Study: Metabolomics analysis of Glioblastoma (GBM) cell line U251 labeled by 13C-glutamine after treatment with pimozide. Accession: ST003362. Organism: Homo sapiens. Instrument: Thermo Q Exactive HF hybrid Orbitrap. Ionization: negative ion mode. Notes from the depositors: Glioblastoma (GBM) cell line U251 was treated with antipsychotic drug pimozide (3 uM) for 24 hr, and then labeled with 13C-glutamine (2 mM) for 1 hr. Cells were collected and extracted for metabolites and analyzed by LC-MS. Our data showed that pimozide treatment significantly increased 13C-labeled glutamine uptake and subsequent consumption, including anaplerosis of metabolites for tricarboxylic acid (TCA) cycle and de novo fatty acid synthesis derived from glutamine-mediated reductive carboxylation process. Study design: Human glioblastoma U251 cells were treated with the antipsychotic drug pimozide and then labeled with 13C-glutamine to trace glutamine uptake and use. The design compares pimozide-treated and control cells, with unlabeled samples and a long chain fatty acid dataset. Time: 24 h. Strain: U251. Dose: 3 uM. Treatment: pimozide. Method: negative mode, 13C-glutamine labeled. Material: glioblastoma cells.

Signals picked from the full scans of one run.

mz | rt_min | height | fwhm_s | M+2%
299.771 | 5.64 | 2.1e6 | 3 | -
80.917 | 5.65 | 3.4e6 | 3 | -
78.919 | 5.65 | 3.4e6 | 3 | -
146.046 | 5.70 | 9.6e6 | 11 | 1
188.056 | 5.70 | 8.9e6 | 4 | -
147.030 | 5.72 | 6.4e6 | 8 | -
267.073 | 5.72 | 3.1e6 | 3 | -
166.018 | 5.74 | 1.9e6 | 4 | -
208.028 | 5.81 | 1.2e7 | 3 | 4
164.072 | 5.82 | 4.4e7 | 3 | 1
197.808 | 5.87 | 4.1e7 | 4 | -
199.805 | 5.87 | 1.9e7 | 4 | 21
195.811 | 5.87 | 3.4e7 | 4 | -
257.819 | 5.87 | 1.6e7 | 4 | -
259.815 | 5.87 | 5.6e6 | 4 | -
193.816 | 5.87 | 2.0e6 | 4 | -
255.822 | 5.88 | 1.7e7 | 5 | -
130.087 | 5.93 | 1.7e7 | 3 | -
174.041 | 5.94 | 2.7e7 | 9 | -
197.808 | 5.98 | 1.2e7 | 4 | -
195.811 | 5.98 | 9.6e6 | 4 | -
199.805 | 5.98 | 5.5e6 | 4 | 22
255.822 | 5.98 | 1.5e7 | 5 | -
257.819 | 5.98 | 1.4e7 | 5 | -
259.815 | 5.98 | 4.7e6 | 4 | -
203.082 | 6.00 | 8.1e6 | 3 | 1
192.033 | 6.05 | 3.0e6 | 8 | -
130.087 | 6.06 | 1.7e7 | 3 | -
147.012 | 6.07 | 2.9e6 | 55 | 102
255.822 | 6.10 | 1.3e7 | 3 | -
257.819 | 6.10 | 1.3e7 | 4 | -
259.815 | 6.10 | 4.5e6 | 4 | -
256.059 | 6.13 | 3.4e6 | 6 | -
198.808 | 6.16 | 2.5e6 | 11 | -
197.808 | 6.16 | 1.1e8 | 11 | -
199.805 | 6.16 | 5.2e7 | 12 | -
196.811 | 6.16 | 2.0e6 | 11 | -
193.816 | 6.16 | 5.7e6 | 11 | -
148.044 | 6.17 | 7.9e6 | 3 | 4
282.084 | 6.17 | 2.5e6 | 4 | -
195.811 | 6.18 | 9.5e7 | 11 | -
201.802 | 6.18 | 1.1e7 | 12 | -
187.038 | 6.18 | 2.8e6 | 5 | -
318.061 | 6.19 | 4.1e6 | 4 | 35
137.028 | 6.21 | 1.4e7 | 9 | -
255.822 | 6.21 | 1.3e7 | 16 | -
257.819 | 6.21 | 1.3e7 | 16 | -
174.840 | 6.21 | 4.4e6 | 11 | -
136.024 | 6.21 | 3.4e6 | 9 | -
133.014 | 6.21 | 1.2e7 | 9 | 13
172.843 | 6.21 | 4.4e6 | 11 | -
219.077 | 6.27 | 2.9e6 | 3 | -
155.866 | 6.35 | 4.1e6 | 21 | -
245.043 | 6.35 | 3.3e6 | 4 | 30
170.997 | 6.35 | 2.6e6 | 4 | -
168.067 | 6.35 | 2.6e7 | 2 | 1
204.043 | 6.35 | 7.4e6 | 2 | 33
150.056 | 6.35 | 2.4e6 | 2 | -
153.869 | 6.36 | 6.1e6 | 21 | -
178.074 | 6.36 | 3.0e6 | 5 | -
215.033 | 6.37 | 1.1e7 | 5 | 32
302.966 | 6.37 | 4.1e6 | 7 | -
116.072 | 6.38 | 2.5e6 | 3 | -
208.934 | 6.39 | 2.5e7 | 6 | -
210.931 | 6.39 | 1.6e7 | 11 | -
260.965 | 6.39 | 6.8e6 | 9 | 44
226.985 | 6.39 | 6.3e6 | 9 | -
224.989 | 6.39 | 5.0e6 | 9 | -
288.907 | 6.39 | 3.4e6 | 10 | -
212.927 | 6.39 | 3.2e6 | 10 | -
286.911 | 6.39 | 3.0e6 | 5 | -
209.934 | 6.39 | 2.5e6 | 6 | -
256.059 | 6.41 | 2.1e7 | 3 | 30
192.034 | 6.45 | 1.8e7 | 9 | 1
160.842 | 6.45 | 5.7e7 | 12 | -
162.839 | 6.45 | 5.2e7 | 12 | 32
134.895 | 6.45 | 1.9e7 | 20 | -
136.892 | 6.45 | 6.8e6 | 14 | -
158.847 | 6.45 | 3.5e6 | 12 | -
135.895 | 6.45 | 2.2e6 | 17 | -
194.906 | 6.45 | 2.1e6 | 9 | -
166.833 | 6.45 | 1.9e6 | 13 | -
174.954 | 6.47 | 2.0e6 | 12 | -
218.067 | 6.49 | 9.5e6 | 5 | -
217.048 | 6.51 | 5.0e6 | 3 | -
188.056 | 6.52 | 7.2e6 | 5 | 1
118.931 | 6.56 | 9.6e6 | 3 | -
120.928 | 6.56 | 3.8e6 | 3 | -
128.959 | 6.56 | 2.9e6 | 3 | -
332.696 | 6.56 | 2.1e7 | 2 | -
334.694 | 6.56 | 1.7e7 | 2 | -
330.699 | 6.56 | 1.1e7 | 2 | -
406.629 | 6.56 | 9.0e6 | 2 | -
480.561 | 6.56 | 5.8e6 | 2 | -
404.632 | 6.56 | 3.9e6 | 2 | -
558.489 | 6.56 | 3.5e6 | 2 | -
554.494 | 6.56 | 3.0e6 | 2 | -
486.553 | 6.56 | 2.2e6 | 2 | -
478.564 | 6.56 | 2.1e6 | 2 | -
632.422 | 6.56 | 2.1e6 | 2 | -
630.424 | 6.56 | 2.0e6 | 2 | -
412.621 | 6.56 | 1.9e6 | 2 | -
408.626 | 6.56 | 9.0e6 | 2 | -
482.558 | 6.56 | 6.9e6 | 2 | 70
410.623 | 6.56 | 5.3e6 | 2 | -
556.491 | 6.56 | 4.4e6 | 2 | -
560.486 | 6.56 | 2.0e6 | 2 | -
256.767 | 6.57 | 1.2e7 | 2 | -
186.829 | 6.57 | 7.3e6 | 3 | -
108.902 | 6.57 | 1.7e8 | 3 | -
110.899 | 6.57 | 1.2e8 | 3 | -
112.896 | 6.57 | 2.5e7 | 3 | -
184.832 | 6.57 | 1.8e7 | 3 | -
258.764 | 6.57 | 1.7e7 | 2 | -
182.834 | 6.57 | 1.7e7 | 3 | -
260.761 | 6.57 | 1.1e7 | 2 | -
336.691 | 6.57 | 7.4e6 | 2 | -
262.758 | 6.57 | 3.4e6 | 2 | -
338.688 | 6.57 | 2.1e6 | 2 | -
316.723 | 6.58 | 4.6e6 | 1 | -
318.720 | 6.58 | 3.4e6 | 1 | -
314.725 | 6.58 | 2.6e6 | 1 | -
242.790 | 6.59 | 2.2e6 | 1 | -
168.858 | 6.59 | 3.3e6 | 1 | -
166.860 | 6.59 | 3.1e6 | 1 | -
300.748 | 6.59 | 2.4e6 | 1 | -
284.774 | 6.59 | 1.9e6 | 1 | -
92.928 | 6.60 | 1.1e8 | 3 | -
94.925 | 6.60 | 7.6e7 | 3 | -
96.922 | 6.60 | 1.3e7 | 3 | -
152.884 | 6.60 | 7.1e6 | 3 | -
268.800 | 6.61 | 2.7e6 | 2 | -
210.842 | 6.61 | 2.4e6 | 3 | -
208.845 | 6.61 | 1.8e6 | 2 | -
154.881 | 6.61 | 2.4e6 | 3 | -
150.887 | 6.61 | 6.8e6 | 3 | -
80.975 | 6.62 | 2.6e6 | 7 | -
61.988 | 6.65 | 5.0e6 | 5 | -
117.019 | 6.65 | 1.9e6 | 5 | -
160.842 | 6.66 | 6.2e7 | 2 | -
162.839 | 6.66 | 5.6e7 | 2 | 32
208.934 | 6.66 | 1.3e7 | 1 | -
210.931 | 6.66 | 8.2e6 | 1 | -
153.869 | 6.66 | 3.9e6 | 1 | -
158.847 | 6.66 | 3.6e6 | 2 | -
155.866 | 6.66 | 2.8e6 | 1 | -
166.833 | 6.66 | 2.1e6 | 2 | 3
174.041 | 6.66 | 6.0e7 | 1 | 1
215.033 | 6.66 | 1.7e7 | 1 | 33
152.996 | 6.66 | 7.1e6 | 3 | -
192.034 | 6.66 | 4.9e6 | 1 | 5
206.067 | 6.66 | 4.3e6 | 1 | -
130.051 | 6.66 | 1.9e6 | 1 | -
172.843 | 6.66 | 4.9e6 | 1 | -
174.840 | 6.66 | 4.8e6 | 1 | -
133.052 | 6.66 | 4.4e6 | 5 | -
197.808 | 6.67 | 1.9e8 | 3 | -
195.811 | 6.67 | 1.6e8 | 3 | -
199.805 | 6.67 | 8.8e7 | 3 | 21
193.816 | 6.67 | 9.8e6 | 3 | -
128.035 | 6.67 | 5.2e6 | 5 | -
198.808 | 6.67 | 4.3e6 | 3 | -
196.811 | 6.67 | 3.2e6 | 3 | -
120.012 | 6.69 | 2.6e6 | 3 | -
258.818 | 6.73 | 2.1e6 | 6 | -
255.822 | 6.73 | 3.0e7 | 6 | -
257.819 | 6.73 | 2.9e7 | 6 | -
259.815 | 6.73 | 1.0e7 | 6 | -
253.826 | 6.73 | 1.9e6 | 6 | -
256.822 | 6.73 | 2.1e6 | 6 | -
135.030 | 6.77 | 9.6e6 | 4 | -
115.004 | 6.81 | 2.2e6 | 3 | -
137.028 | 6.81 | 4.7e7 | 3 | -
133.014 | 6.81 | 4.2e7 | 3 | 13
136.024 | 6.81 | 1.2e7 | 3 | -
119.017 | 6.81 | 2.6e6 | 3 | -
140.986 | 6.82 | 3.5e6 | 9 | -
134.865 | 6.82 | 2.5e6 | 6 | -
208.934 | 6.82 | 3.0e6 | 1 | -
85.004 | 6.83 | 6.7e6 | 11 | -
102.957 | 6.84 | 5.1e6 | 4 | 33
128.960 | 6.85 | 2.6e7 | 1 | 8
142.975 | 6.85 | 5.6e6 | 1 | 8
348.896 | 6.85 | 2.8e6 | 1 | 15
280.908 | 6.85 | 2.1e6 | 1 | -
264.934 | 6.85 | 9.5e6 | 1 | 7
278.950 | 6.85 | 7.6e6 | 1 | 7
362.911 | 6.85 | 3.4e6 | 1 | 16
430.899 | 6.85 | 2.9e6 | 1 | 15
196.947 | 6.85 | 2.8e6 | 1 | -
498.886 | 6.85 | 2.5e6 | 1 | 14
292.965 | 6.85 | 2.3e6 | 1 | 8
512.901 | 6.85 | 2.0e6 | 1 | 15
416.883 | 6.85 | 1.9e6 | 1 | 17
346.937 | 6.85 | 9.4e6 | 1 | 8
332.921 | 6.85 | 7.8e6 | 1 | 8
414.924 | 6.85 | 6.0e6 | 1 | 9
360.953 | 6.85 | 4.4e6 | 1 | 9
428.940 | 6.85 | 3.9e6 | 1 | 9
400.909 | 6.85 | 3.7e6 | 1 | 11
482.912 | 6.86 | 4.3e6 | 1 | 11
496.927 | 6.86 | 3.8e6 | 1 | 9
564.915 | 6.86 | 2.7e6 | 1 | 9
550.899 | 6.86 | 2.5e6 | 2 | 8
468.896 | 6.86 | 2.1e6 | 1 | 10
510.943 | 6.86 | 1.8e6 | 1 | 10
198.049 | 6.88 | 3.7e6 | 4 | -
124.007 | 6.91 | 1.0e7 | 3 | -
191.995 | 6.91 | 4.0e6 | 3 | 3
268.041 | 6.93 | 2.1e6 | 3 | -
186.038 | 6.93 | 2.3e7 | 3 | 1
118.051 | 6.93 | 1.3e7 | 3 | -
254.025 | 6.93 | 4.2e6 | 3 | -
322.013 | 6.93 | 3.8e6 | 3 | -
200.054 | 6.93 | 2.9e6 | 3 | -
336.028 | 6.93 | 2.3e6 | 3 | -
300.069 | 7.01 | 4.9e6 | 4 | -
150.079 | 7.02 | 3.4e7 | 3 | -
218.066 | 7.02 | 3.0e7 | 3 | -
286.053 | 7.02 | 1.0e7 | 4 | 1
354.040 | 7.02 | 6.8e6 | 4 | -
368.056 | 7.02 | 4.7e6 | 3 | -
436.043 | 7.02 | 3.6e6 | 4 | -
232.081 | 7.02 | 4.1e6 | 3 | -
422.028 | 7.02 | 3.2e6 | 4 | -
504.030 | 7.02 | 2.4e6 | 4 | -
114.990 | 7.04 | 2.4e6 | 24 | -
112.986 | 7.05 | 2.9e8 | 24 | -
127.001 | 7.05 | 9.0e7 | 24 | -
180.973 | 7.05 | 2.7e7 | 23 | -
194.989 | 7.05 | 1.9e7 | 23 | -
248.960 | 7.05 | 3.9e7 | 23 | 2
330.963 | 7.05 | 3.6e7 | 22 | -
316.948 | 7.05 | 2.5e7 | 22 | 2
344.979 | 7.05 | 2.1e7 | 20 | -
398.951 | 7.05 | 2.1e7 | 22 | -
412.966 | 7.05 | 1.6e7 | 20 | -
480.953 | 7.05 | 1.3e7 | 20 | -
466.938 | 7.05 | 1.1e7 | 22 | -
141.017 | 7.05 | 8.4e6 | 24 | -
494.969 | 7.05 | 7.6e6 | 19 | -
562.957 | 7.05 | 6.0e6 | 18 | -
534.925 | 7.05 | 6.0e6 | 20 | -
358.994 | 7.05 | 5.7e6 | 20 | -
576.972 | 7.05 | 2.9e6 | 17 | -
602.912 | 7.05 | 2.7e6 | 18 | -
291.007 | 7.05 | 2.3e6 | 20 | -
520.909 | 7.05 | 1.9e6 | 21 | -
548.940 | 7.06 | 8.1e6 | 19 | -
616.929 | 7.06 | 4.7e6 | 18 | -
452.922 | 7.06 | 4.6e6 | 22 | -
630.944 | 7.06 | 4.3e6 | 17 | -
644.960 | 7.06 | 2.6e6 | 17 | -
508.984 | 7.06 | 2.6e6 | 18 | -
263.979 | 7.06 | 2.3e6 | 22 | -
384.935 | 7.07 | 9.7e6 | 22 | -
426.982 | 7.08 | 6.6e6 | 19 | -
331.967 | 7.08 | 2.4e6 | 22 | -
262.976 | 7.11 | 3.8e7 | 23 | -
276.991 | 7.11 | 1.4e7 | 22 | -
209.004 | 7.11 | 4.9e6 | 23 | -
328.058 | 7.13 | 8.5e6 | 3 | 5
396.045 | 7.13 | 6.6e6 | 3 | 6
306.076 | 7.13 | 6.5e6 | 3 | 4
333.075 | 7.13 | 6.1e6 | 3 | -
311.093 | 7.13 | 4.8e6 | 3 | 3
418.027 | 7.13 | 2.1e6 | 3 | -
486.014 | 7.14 | 1.8e6 | 3 | 5
401.062 | 7.14 | 4.5e6 | 3 | -
464.033 | 7.14 | 1.8e6 | 3 | -
225.061 | 7.19 | 2.7e7 | 4 | 2
179.056 | 7.19 | 8.5e6 | 3 | 1
239.077 | 7.19 | 4.1e6 | 4 | -
377.007 | 7.25 | 3.2e6 | 4 | -
391.022 | 7.25 | 2.5e6 | 4 | -
309.019 | 7.25 | 8.5e6 | 4 | -
241.032 | 7.26 | 2.3e7 | 4 | 1
172.023 | 7.26 | 1.9e7 | 3 | 1
173.045 | 7.26 | 1.4e7 | 3 | -
236.015 | 7.26 | 9.5e6 | 4 | 5
168.028 | 7.26 | 6.4e6 | 3 | 4
304.002 | 7.26 | 3.6e6 | 4 | -
323.035 | 7.26 | 3.4e6 | 4 | -
364.061 | 7.26 | 3.0e6 | 3 | -
186.038 | 7.26 | 2.8e6 | 3 | -
255.047 | 7.26 | 2.5e6 | 4 | -
239.025 | 7.26 | 2.0e6 | 4 | -
151.063 | 7.26 | 1.0e8 | 3 | -
146.046 | 7.26 | 4.2e7 | 3 | -
104.035 | 7.26 | 2.3e7 | 2 | -
219.050 | 7.26 | 2.2e7 | 3 | 1
214.033 | 7.26 | 9.0e6 | 3 | 4
133.052 | 7.26 | 6.5e6 | 3 | -
106.069 | 7.26 | 5.8e6 | 3 | -
369.078 | 7.26 | 3.4e6 | 3 | -
150.059 | 7.26 | 3.3e6 | 3 | -
128.035 | 7.26 | 3.0e6 | 3 | -
233.065 | 7.26 | 2.8e6 | 3 | -
102.056 | 7.26 | 2.6e6 | 3 | -
231.059 | 7.26 | 2.5e6 | 2 | -
217.043 | 7.26 | 1.9e6 | 3 | -
347.096 | 7.26 | 4.6e6 | 3 | -
320.097 | 7.26 | 4.4e6 | 2 | -
147.049 | 7.27 | 2.9e6 | 3 | -
325.114 | 7.27 | 5.1e6 | 2 | -
342.079 | 7.27 | 3.8e6 | 3 | -
149.056 | 7.27 | 8.5e6 | 3 | -
171.006 | 7.35 | 3.8e6 | 3 | -
214.048 | 7.36 | 2.7e6 | 3 | -
342.044 | 7.38 | 4.0e6 | 2 | 3
320.062 | 7.38 | 5.4e6 | 2 | 3
228.064 | 7.42 | 3.2e6 | 5 | -
135.040 | 7.42 | 2.2e6 | 3 | -
132.030 | 7.43 | 1.0e7 | 3 | 12
136.044 | 7.43 | 9.2e6 | 3 | -
221.999 | 7.43 | 2.5e6 | 3 | -
226.013 | 7.43 | 2.0e6 | 3 | -
367.985 | 7.51 | 2.0e6 | 4 | 2
210.028 | 7.52 | 2.0e7 | 3 | 1
232.010 | 7.52 | 1.6e7 | 3 | 1
299.997 | 7.52 | 5.8e6 | 3 | 2
96.969 | 7.52 | 3.2e6 | 3 | -
78.959 | 7.52 | 2.9e6 | 3 | -
628.056 | 7.64 | 3.2e6 | 3 | 8
606.074 | 7.65 | 7.4e6 | 3 | 8
137.028 | 7.71 | 3.8e6 | 1 | -
133.014 | 7.71 | 3.5e6 | 1 | 12
275.124 | 7.71 | 2.7e6 | 3 | -
191.020 | 7.71 | 1.3e7 | 1 | 17
195.033 | 7.71 | 9.1e6 | 1 | -
196.036 | 7.71 | 2.9e6 | 1 | -
232.944 | 7.71 | 2.7e6 | 3 | -
194.030 | 7.71 | 2.4e6 | 1 | -
166.975 | 7.72 | 2.7e6 | 1 | -
164.957 | 7.72 | 2.1e7 | 7 | -
284.915 | 7.72 | 3.8e6 | 6 | -
178.973 | 7.72 | 3.2e6 | 7 | -
336.887 | 7.73 | 6.2e6 | 5 | -
174.947 | 7.74 | 6.1e6 | 5 | -
216.928 | 7.74 | 3.3e7 | 5 | -
198.918 | 7.74 | 7.6e6 | 4 | -
434.864 | 7.74 | 4.7e6 | 4 | -
532.840 | 7.74 | 3.8e6 | 3 | -
194.946 | 7.74 | 1.4e8 | 3 | 2
78.959 | 7.74 | 2.9e7 | 4 | -
314.905 | 7.74 | 2.5e7 | 4 | 3
412.882 | 7.74 | 1.9e7 | 3 | 3
232.902 | 7.74 | 3.0e6 | 5 | -
292.923 | 7.74 | 3.3e7 | 3 | -
158.925 | 7.74 | 3.1e6 | 3 | -
142.975 | 7.74 | 3.0e6 | 6 | -
330.879 | 7.74 | 2.3e6 | 4 | -
390.900 | 7.74 | 2.3e6 | 3 | -
426.021 | 7.74 | 1.9e6 | 4 | -
96.970 | 7.75 | 2.8e8 | 4 | 1
176.936 | 7.75 | 7.6e7 | 3 | 1
510.858 | 7.75 | 3.8e6 | 2 | -
254.913 | 7.75 | 4.2e6 | 4 | -
428.856 | 7.75 | 2.0e6 | 3 | -
565.047 | 7.77 | 7.1e6 | 3 | -
184.986 | 7.79 | 5.9e6 | 4 | -
191.020 | 7.81 | 1.4e7 | 2 | 16
195.033 | 7.81 | 9.3e6 | 2 | -
196.036 | 7.81 | 3.0e6 | 2 | -
194.030 | 7.81 | 2.3e6 | 2 | -
137.028 | 7.81 | 3.2e6 | 2 | -
133.014 | 7.81 | 3.1e6 | 2 | 13
184.986 | 7.86 | 5.3e6 | 5 | -
128.960 | 7.88 | 2.2e6 | 45 | -
221.060 | 7.88 | 2.2e6 | 3 | 4
275.017 | 7.99 | 1.2e7 | 4 | 2
296.999 | 7.99 | 2.9e6 | 4 | 2
96.960 | 8.07 | 1.3e7 | 4 | 4
579.027 | 8.15 | 1.8e6 | 3 | -
140.986 | 8.25 | 2.0e6 | 276 | -
338.988 | 8.40 | 5.3e6 | 6 | -
505.988 | 8.40 | 4.4e6 | 29 | 3
145.098 | 8.59 | 6.0e6 | 4 | -
154.062 | 8.68 | 2.8e7 | 5 | -
173.104 | 8.72 | 1.0e7 | 5 | -
226.985 | 9.11 | 2.6e6 | 4 | -
191.020 | 9.11 | 3.0e6 | 1 | 11
302.066 | 9.12 | 6.7e6 | 1 | 31
312.094 | 9.12 | 2.4e6 | 1 | 2
282.084 | 9.15 | 4.2e6 | 2 | 1
267.073 | 9.15 | 2.5e6 | 2 | 2
164.072 | 9.39 | 2.8e7 | 5 | 1
167.018 | 9.39 | 2.3e6 | 73 | -
149.008 | 9.90 | 1.1e7 | 58 | -
169.014 | 9.90 | 4.3e6 | 53 | -
98.972 | 9.93 | 2.2e6 | 54 | -
218.103 | 10.10 | 1.1e8 | 4 | 1
330.101 | 10.10 | 2.9e6 | 6 | 16
437.213 | 10.10 | 4.8e7 | 3 | 4
254.080 | 10.10 | 3.4e6 | 6 | -
169.014 | 10.39 | 4.5e6 | 126 | -
171.009 | 10.40 | 5.9e6 | 42 | -
203.082 | 10.83 | 6.0e6 | 3 | 1
172.994 | 10.96 | 5.7e6 | 54 | -
187.010 | 10.96 | 5.7e6 | 53 | -
